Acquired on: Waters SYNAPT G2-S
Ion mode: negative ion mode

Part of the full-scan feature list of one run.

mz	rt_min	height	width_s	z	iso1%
138.019	12.81	5.4e2	33	-	-
406.848	12.81	4.8e2	76	-	-
830.749	12.81	3.4e2	35	-	-
128.035	12.81	3.0e2	172	-	-
782.728	12.81	2.0e2	20	-	-
422.821	12.81	2.0e2	73	-	-
660.724	12.81	2.0e2	40	-	-
326.184	12.81	1.9e2	36	-	-
491.351	12.87	4.4e2	88	-	-
292.984	12.87	3.9e2	76	-	-
196.023	12.87	3.4e2	32	-	-
574.768	12.87	3.4e2	64	-	-
444.929	12.87	2.2e2	28	-	-
137.892	12.87	2.1e2	45	-	-
270.877	12.87	1.8e2	48	-	-
833.702	12.87	1.4e2	61	-	-
379.151	12.95	9.1e2	65	-	-
313.162	12.95	4.5e2	63	-	-
246.037	12.95	4.2e2	89	-	-
644.750	12.95	3.3e2	112	-	-
801.749	12.95	1.9e2	28	-	-
168.988	13.01	2.6e2	60	-	-
233.152	13.01	2.4e2	36	-	-
560.791	13.08	4.8e2	68	-	-
363.215	13.08	3.3e2	23	-	-
810.675	13.08	2.0e2	92	-	-
129.976	13.14	1.3e3	40	-	-
265.948	13.14	4.6e2	20	-	-
574.764	13.14	2.9e2	20	-	-
797.733	13.14	2.5e2	20	-	-
736.738	13.22	1.3e3	37	1	15
432.849	13.22	9.3e2	80	-	-
334.917	13.22	8.1e2	15	-	-
254.904	13.22	6.9e2	88	-	-
418.877	13.22	6.6e2	15	-	-
516.812	13.22	6.1e2	48	-	-
125.929	13.22	5.5e2	23	-	-
696.760	13.22	5.4e2	23	-	-
790.796	13.22	4.7e2	15	-	-
469.279	13.22	4.4e2	15	-	-
265.936	13.22	4.3e2	53	-	-
350.890	13.22	4.1e2	91	-	-
349.907	13.22	3.6e2	28	-	-
333.934	13.22	3.5e2	23	-	-
796.699	13.22	2.9e2	56	-	-
809.741	13.22	2.9e2	15	-	-
518.811	13.22	2.6e2	88	-	-
847.717	13.22	2.6e2	32	-	-
417.891	13.22	2.4e2	17	-	-
196.946	13.28	1.2e3	40	-	-
584.794	13.28	1.2e3	80	-	-
280.905	13.28	1.1e3	88	-	-
622.834	13.28	1.0e3	15	-	-
678.790	13.28	9.9e2	28	-	-
364.866	13.28	8.0e2	15	-	-
705.800	13.28	7.6e2	15	-	-
764.791	13.28	5.9e2	20	-	-
333.921	13.28	5.5e2	12	-	-
831.734	13.28	5.3e2	35	-	-
843.738	13.28	5.1e2	20	-	-
822.699	13.28	4.4e2	116	-	-
324.886	13.28	3.9e2	63	-	-
833.771	13.28	3.5e2	12	-	-
318.949	13.28	3.2e2	35	-	-
179.054	13.28	2.8e2	28	-	-
796.743	13.28	2.4e2	32	-	-
340.861	13.28	2.4e2	23	-	-
542.818	13.34	1.1e3	20	-	-
342.870	13.34	3.3e2	45	-	-
600.760	13.42	6.5e2	24	-	-
324.860	13.48	7.7e2	12	-	-
196.919	13.48	3.1e2	32	-	-
200.879	13.56	1.1e3	13	-	-
184.876	13.56	9.2e2	16	-	-
288.616	13.56	8.4e2	20	-	-
238.076	13.56	6.1e2	20	-	-
186.873	13.56	4.5e2	16	-	-
224.060	13.61	8.3e2	20	-	-
149.994	13.61	8.2e2	43	-	-
173.870	13.61	5.8e2	20	-	-
246.073	13.61	5.7e2	20	-	-
329.834	13.61	3.5e2	31	-	-
217.859	13.69	7.2e2	20	-	-
394.884	13.69	5.9e2	25	-	-
241.899	13.69	5.7e2	75	-	-
339.825	13.69	5.3e2	20	-	-
148.899	13.69	4.4e2	41	-	-
379.814	13.69	3.4e2	28	-	-
576.742	13.69	2.2e2	40	-	-
215.866	13.69	1.9e2	20	-	-
307.852	13.75	1.4e3	36	1	27
365.881	13.75	1.2e3	52	-	-
143.935	13.75	1.1e3	28	-	-
135.902	13.75	9.5e2	28	-	-
161.925	13.75	9.4e2	33	-	-
395.774	13.75	8.3e2	25	-	-
323.851	13.75	7.7e2	33	-	-
492.796	13.75	7.3e2	44	1	27
350.852	13.75	7.0e2	12	-	-
482.801	13.75	6.4e2	33	-	-
218.866	13.75	6.4e2	23	-	-
233.929	13.75	6.0e2	41	-	-
359.866	13.75	5.9e2	28	-	-
550.789	13.75	5.4e2	20	-	-
261.848	13.75	5.3e2	20	-	-
459.824	13.75	4.7e2	36	-	-
443.823	13.75	4.5e2	33	-	-
605.743	13.75	4.4e2	28	-	-
437.840	13.75	2.8e2	28	-	-
531.745	13.75	2.7e2	28	-	-
508.761	13.75	2.6e2	25	-	-
203.902	13.75	2.6e2	28	-	-
410.804	13.75	2.1e2	61	-	-
384.821	13.75	2.1e2	15	-	-
167.917	13.81	1.3e3	33	-	-
488.820	13.81	1.1e3	36	1	35
263.863	13.81	1.1e3	31	-	-
149.907	13.81	1.0e3	48	-	-
163.940	13.81	9.4e2	25	-	-
294.827	13.81	9.0e2	31	-	-
278.850	13.81	8.8e2	28	-	-
418.839	13.81	7.8e2	28	-	-
291.880	13.81	7.8e2	48	-	-
271.872	13.81	7.4e2	63	-	-
556.805	13.81	5.2e2	31	-	-
537.758	13.81	5.1e2	20	-	-
225.895	13.81	4.9e2	31	-	-
428.788	13.81	4.7e2	28	-	-
469.777	13.81	4.1e2	20	-	-
193.916	13.81	3.8e2	40	-	-
346.836	13.81	3.7e2	15	-	-
375.837	13.81	3.5e2	33	-	-
388.797	13.81	3.4e2	41	-	-
673.727	13.81	3.4e2	23	-	-
260.861	13.81	3.0e2	28	-	-
543.782	13.81	3.0e2	40	-	-
776.616	13.81	2.9e2	28	-	-
496.775	13.81	2.9e2	20	-	-
618.769	13.81	2.8e2	48	-	-
456.782	13.81	2.8e2	35	-	-
176.959	13.81	2.5e2	20	-	-
153.920	13.81	2.3e2	28	-	-
340.833	13.81	2.3e2	20	-	-
272.880	13.81	2.2e2	20	-	-
659.697	13.81	2.1e2	48	-	-
410.778	13.81	1.9e2	40	-	-
117.936	13.89	8.1e2	28	-	-
206.971	13.89	6.6e2	36	-	-
229.872	13.89	6.2e2	31	-	-
335.886	13.89	5.2e2	33	-	-
595.689	13.89	4.7e2	31	-	-
582.764	13.89	4.5e2	36	-	-
422.815	13.89	4.5e2	36	-	-
495.729	13.89	4.4e2	20	-	-
624.788	13.89	4.1e2	43	-	-
478.762	13.89	3.6e2	31	-	-
574.750	13.89	3.6e2	28	1	58
152.923	13.89	3.5e2	36	-	-
244.878	13.89	3.4e2	59	-	-
354.829	13.89	3.1e2	16	-	-
401.828	13.89	2.9e2	36	-	-
631.702	13.89	2.8e2	16	-	-
592.720	13.89	2.5e2	20	-	-
192.928	13.89	1.9e2	52	-	-
287.889	13.89	1.4e2	24	-	-
317.876	13.94	9.1e2	61	-	-
196.912	13.94	6.5e2	36	-	-
307.887	13.94	3.8e2	44	-	-
241.907	13.94	3.1e2	36	-	-
258.913	13.94	2.9e2	64	-	-
618.777	13.94	2.7e2	25	-	-
102.941	13.94	2.6e2	24	-	-
475.794	13.94	2.4e2	36	-	-
340.863	13.94	2.4e2	48	-	-
197.906	13.94	2.2e2	28	-	-
741.719	13.94	1.4e2	20	-	-
614.734	13.94	1.4e2	21	-	-
686.766	13.94	1.2e2	31	-	-
191.934	14.02	5.0e2	48	-	-
245.892	14.02	3.4e2	43	-	-
369.855	14.02	3.0e2	23	-	-
227.882	14.02	2.6e2	51	-	-
229.912	14.02	2.2e2	44	-	-
267.894	14.02	1.8e2	52	-	-
238.930	14.02	1.7e2	52	-	-
439.815	14.08	3.1e2	52	-	-
399.849	14.08	2.4e2	36	-	-
460.828	14.08	1.8e2	36	-	-
529.781	14.08	1.7e2	36	-	-
309.867	14.16	2.8e2	47	-	-
385.863	14.16	2.0e2	59	-	-
465.804	14.16	1.6e2	48	-	-
479.766	14.16	1.6e2	33	-	-
162.892	14.22	3.9e2	56	-	-
514.885	14.22	2.2e2	51	-	-
197.892	14.22	1.8e2	23	-	-
152.895	14.22	1.5e2	28	-	-
318.879	14.22	1.5e2	23	-	-
240.902	14.27	9.7e2	64	-	-
560.781	14.27	2.6e2	48	-	-
387.825	14.27	2.2e2	31	-	-
250.837	14.27	1.8e2	23	-	-
349.847	14.27	1.5e2	56	-	-
692.772	14.27	1.4e2	44	-	-
617.778	14.27	1.4e2	28	-	-
248.896	14.35	2.7e2	36	-	-
303.842	14.35	1.5e2	41	-	-
650.748	14.35	1.5e2	35	-	-
241.881	14.41	5.1e2	21	-	-
439.885	14.49	3.3e2	31	-	-
315.883	14.49	1.9e2	31	-	-
147.934	14.54	2.2e2	24	-	-
476.831	14.54	1.2e2	39	-	-
